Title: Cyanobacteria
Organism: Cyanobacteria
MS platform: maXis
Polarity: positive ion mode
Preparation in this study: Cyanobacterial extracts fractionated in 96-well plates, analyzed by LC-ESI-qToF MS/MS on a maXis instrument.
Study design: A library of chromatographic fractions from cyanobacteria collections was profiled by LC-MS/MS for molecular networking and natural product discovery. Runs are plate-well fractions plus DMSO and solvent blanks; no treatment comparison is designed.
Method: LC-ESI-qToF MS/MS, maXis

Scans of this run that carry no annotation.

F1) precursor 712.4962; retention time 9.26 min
peak	Product m/z	Relative
1	712.497	1000
2	710.468	60
3	709.484	58
4	646.676	33
5	632.533	37
6	538.468	41
7	537.466	163
8	536.461	489
9	529.022	26
10	313.203	31
11	309.302	29
12	239.037	31
13	175.149	29
14	97.989	27

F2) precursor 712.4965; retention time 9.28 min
peak	Product m/z	Relative
1	712.496	1000
2	710.425	18
3	709.498	19
4	709.457	25
5	666.479	18
6	578.473	27
7	538.471	45
8	537.466	141
9	536.463	370
10	536.242	18
11	466.984	18
12	274.188	18
13	192.135	19
14	177.002	19

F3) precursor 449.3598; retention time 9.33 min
peak	Product m/z	Relative
1	449.361	1000
2	447.447	21
3	446.798	24
4	442.159	27
5	364.185	21
6	352.259	20
7	346.267	25
8	307.202	21
9	306.241	27
10	250.177	26
11	173.163	25
12	164.100	19
13	122.059	20
14	62.034	21

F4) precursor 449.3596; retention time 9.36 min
peak	Product m/z	Relative
1	449.361	1000
2	447.349	41
3	447.308	65
4	446.361	39
5	419.259	33
6	389.412	32
7	382.293	31
8	331.931	34
9	322.156	32
10	301.231	29
11	268.165	28
12	226.948	54
13	219.977	29
14	183.105	30

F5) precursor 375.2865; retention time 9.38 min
peak	Product m/z	Relative
1	375.286	1000
2	359.098	96
3	353.232	158
4	335.294	143
5	288.916	90
6	268.031	103
7	239.810	102
8	226.073	85
9	173.077	100
10	173.006	107
11	172.116	152
12	165.165	103
13	156.139	107
14	137.072	107

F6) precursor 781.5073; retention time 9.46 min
peak	Product m/z	Relative
1	781.508	1000
2	779.482	67
3	763.497	45
4	581.325	55
5	568.320	41
6	567.315	86
7	495.294	91
8	469.206	40
9	455.190	60
10	429.198	49
11	401.142	46
12	385.179	54
13	315.103	50
14	301.089	66

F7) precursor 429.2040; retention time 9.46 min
peak	Product m/z	Relative
1	429.204	1000
2	427.331	43
3	319.266	39
4	226.951	61
5	221.103	51
6	220.095	97
7	219.105	162
8	218.103	765
9	181.119	40
10	172.116	163
11	169.133	39
12	162.041	48
13	142.993	38
14	116.052	119

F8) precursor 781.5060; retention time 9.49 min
peak	Product m/z	Relative
1	781.507	1000
2	680.409	104
3	646.489	112
4	602.537	102
5	567.317	94
6	496.295	105
7	469.205	137
8	441.174	132
9	429.207	101
10	427.158	122
11	401.142	97
12	385.195	154
13	243.088	223
14	218.101	145

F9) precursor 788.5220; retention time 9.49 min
peak	Product m/z	Relative
1	433.197	24
2	432.201	41
3	431.253	27
4	431.204	158
5	430.205	247
6	429.204	1000
7	429.147	24
8	382.302	24
9	373.323	24
10	316.271	23
11	220.100	70
12	219.106	101
13	218.103	789
14	172.115	66

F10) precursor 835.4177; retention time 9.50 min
peak	Product m/z	Relative
1	833.517	124
2	832.523	171
3	831.532	208
4	768.491	186
5	765.499	349
6	432.200	131
7	431.200	135
8	430.371	204
9	430.208	559
10	429.203	1000
11	226.953	351
12	219.112	200
13	218.104	718
14	177.124	125

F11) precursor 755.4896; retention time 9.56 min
peak	Product m/z	Relative
1	755.489	1000
2	737.488	56
3	583.338	48
4	555.311	39
5	542.298	90
6	541.300	235
7	509.265	47
8	469.273	146
9	429.172	51
10	423.316	37
11	405.294	38
12	357.151	112
13	315.106	43
14	185.044	45

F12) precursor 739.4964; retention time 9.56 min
peak	Product m/z	Relative
1	739.491	1000
2	737.496	96
3	579.464	120
4	577.440	88
5	563.461	111
6	512.285	131
7	470.269	109
8	465.361	186
9	448.328	91
10	336.216	79
11	315.235	77
12	311.257	368
13	229.147	171
14	153.089	79

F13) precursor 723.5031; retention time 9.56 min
peak	Product m/z	Relative
1	723.495	1000
2	721.401	373
3	564.520	360
4	551.490	646
5	550.476	895
6	495.402	317
7	470.297	441
8	469.279	391
9	447.300	323
10	419.225	329
11	353.908	360
12	311.255	789
13	221.109	311
14	109.027	702

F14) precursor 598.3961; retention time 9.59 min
peak	Product m/z	Relative
1	598.396	1000
2	596.439	136
3	595.379	202
4	587.929	91
5	581.367	110
6	562.527	93
7	437.320	165
8	345.156	170
9	311.259	187
10	308.253	90
11	268.298	83
12	226.945	117
13	185.116	98
14	122.103	78

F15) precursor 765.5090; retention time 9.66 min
peak	Product m/z	Relative
1	765.513	1000
2	763.496	692
3	763.395	70
4	511.282	184
5	497.304	74
6	496.292	102
7	496.282	73
8	495.286	500
9	473.313	65
10	441.295	73
11	361.156	56
12	295.264	60
13	292.198	85
14	226.953	114

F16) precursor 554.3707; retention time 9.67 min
peak	Product m/z	Relative
1	554.369	1000
2	552.356	92
3	551.891	63
4	551.353	388
5	543.873	55
6	543.377	55
7	536.883	59
8	513.383	53
9	485.831	57
10	408.327	52
11	232.131	59
12	202.968	77
13	169.197	55
14	117.956	57

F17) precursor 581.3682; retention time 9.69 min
peak	Product m/z	Relative
1	581.370	1000
2	579.339	85
3	564.455	106
4	563.369	123
5	562.454	95
6	561.451	95
7	545.354	157
8	363.249	95
9	325.233	102
10	311.259	174
11	271.159	71
12	201.112	165
13	136.116	69
14	98.060	74

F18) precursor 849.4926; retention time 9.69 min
peak	Product m/z	Relative
1	805.515	188
2	803.489	258
3	782.516	211
4	781.507	1000
5	763.497	186
6	609.353	204
7	568.316	211
8	567.314	459
9	535.287	413
10	527.281	272
11	522.600	213
12	357.150	177
13	299.072	210
14	259.079	342

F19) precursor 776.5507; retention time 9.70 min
peak	Product m/z	Relative
1	639.367	49
2	609.358	92
3	581.326	54
4	568.311	92
5	567.314	1000
6	525.267	92
7	511.251	80
8	496.304	54
9	495.292	253
10	437.325	69
11	429.176	81
12	357.151	162
13	315.105	141
14	311.257	241

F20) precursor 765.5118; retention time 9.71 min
peak	Product m/z	Relative
1	765.512	1000
2	763.494	199
3	513.295	17
4	512.287	20
5	511.286	94
6	509.269	16
7	497.307	16
8	496.298	89
9	495.292	221
10	312.260	15
11	311.261	28
12	243.082	13
13	219.209	15
14	185.041	12

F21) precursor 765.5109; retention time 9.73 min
peak	Product m/z	Relative
1	765.512	1000
2	763.495	171
3	762.382	10
4	585.455	11
5	512.293	17
6	511.287	37
7	496.294	25
8	495.288	96
9	314.271	11
10	312.257	12
11	311.257	20
12	291.190	9
13	243.084	9
14	226.954	9

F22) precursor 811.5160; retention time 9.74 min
peak	Product m/z	Relative
1	811.514	831
2	766.514	159
3	765.507	339
4	764.497	198
5	763.498	972
6	652.369	500
7	651.366	1000
8	611.379	202
9	610.359	206
10	568.322	278
11	567.311	538
12	496.288	206
13	495.297	818
14	311.263	331

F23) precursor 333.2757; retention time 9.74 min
peak	Product m/z	Relative
1	333.277	1000
2	331.221	83
3	331.170	79
4	331.084	101
5	290.903	47
6	229.193	74
7	175.146	74
8	175.075	65
9	167.063	79
10	135.870	68
11	111.054	79

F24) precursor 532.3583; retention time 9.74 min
peak	Product m/z	Relative
1	532.354	1000
2	530.459	203
3	530.384	132
4	529.456	181
5	529.386	164
6	529.341	97
7	529.322	97
8	521.865	139
9	465.218	167
10	380.676	107
11	320.689	114
12	319.212	97
13	277.196	99
14	178.114	99

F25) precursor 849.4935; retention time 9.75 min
peak	Product m/z	Relative
1	803.498	370
2	783.509	208
3	782.507	560
4	781.508	1000
5	568.312	185
6	567.313	465
7	537.290	206
8	536.282	228
9	535.282	669
10	527.289	226
11	495.294	257
12	357.152	278
13	299.071	357
14	281.062	269

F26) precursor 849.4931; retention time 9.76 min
peak	Product m/z	Relative
1	803.490	210
2	782.511	401
3	781.509	1000
4	567.316	521
5	536.281	192
6	535.281	444
7	527.278	159
8	495.291	216
9	357.151	287
10	299.199	192
11	299.065	147
12	281.060	153
13	259.077	312
14	185.042	166

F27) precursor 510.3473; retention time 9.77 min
peak	Product m/z	Relative
1	510.346	1000
2	508.580	699
3	508.336	93
4	507.574	67
5	507.330	164
6	507.299	115
7	505.423	75
8	482.840	67
9	351.188	73
10	342.188	110
11	254.139	93
12	204.113	85
13	133.087	102
14	119.097	80

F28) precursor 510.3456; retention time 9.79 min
peak	Product m/z	Relative
1	510.348	1000
2	508.580	626
3	508.333	150
4	507.809	128
5	507.362	101
6	507.308	110
7	499.877	122
8	342.183	114
9	325.152	90
10	317.805	93
11	214.186	123
12	193.083	140
13	166.084	84
14	137.137	86

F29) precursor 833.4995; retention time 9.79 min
peak	Product m/z	Relative
1	815.475	99
2	788.493	94
3	767.511	94
4	766.511	356
5	765.509	1000
6	564.482	101
7	511.289	113
8	496.306	104
9	495.290	155
10	482.376	94
11	480.550	135
12	313.268	90
13	312.262	139
14	226.948	100

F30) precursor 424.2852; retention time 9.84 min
peak	Product m/z	Relative
1	424.285	1000
2	412.298	25
3	407.330	21
4	385.342	28
5	385.235	22
6	367.327	23
7	355.250	23
8	284.154	24
9	284.131	20
10	277.159	21
11	234.033	18
12	140.075	19
13	135.117	30
14	131.005	25
